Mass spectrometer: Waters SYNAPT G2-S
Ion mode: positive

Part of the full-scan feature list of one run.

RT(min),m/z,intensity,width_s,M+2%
19.18,367.927,2.4e2,3,-
19.18,552.391,2.7e2,4,-
19.18,466.816,2.6e2,7,-
19.22,474.325,3.3e2,8,-
19.22,372.102,3.2e2,5,-
19.23,397.297,3.6e2,5,-
19.23,588.377,3.5e2,8,-
19.23,180.979,2.7e2,3,-
19.23,388.251,2.9e2,3,-
19.24,551.387,4.9e2,3,-
19.24,59.061,4.4e2,10,-
19.24,332.227,2.6e2,1,-
19.25,337.358,3.7e2,11,-
19.25,562.314,2.6e2,5,-
19.25,427.074,2.4e2,7,-
19.26,454.438,4.8e2,2,-
19.26,355.074,3.2e2,2,-
19.26,407.224,3.0e2,3,-
19.26,452.315,3.1e2,1,-
19.26,426.079,2.9e2,1,-
19.26,564.332,2.6e2,1,-
19.27,256.298,2.4e2,7,-
19.28,373.257,4.8e2,2,-
19.28,453.425,3.4e2,3,-
19.28,329.252,3.2e2,3,-
19.28,488.345,2.4e2,1,-
19.28,519.321,3.5e2,3,-
19.29,529.381,3.7e2,2,-
19.29,367.927,2.9e2,4,-
19.29,546.402,3.1e2,1,-
19.30,551.892,3.2e2,2,-
19.30,563.352,4.3e2,2,-
19.30,382.292,4.0e2,3,-
19.30,351.057,3.9e2,6,-
19.30,452.821,2.9e2,2,-
19.31,223.062,2.5e2,1,-
19.31,256.301,3.5e2,2,-
19.31,466.817,3.5e2,4,-
19.31,507.320,2.7e2,4,-
19.32,242.285,4.8e2,3,-
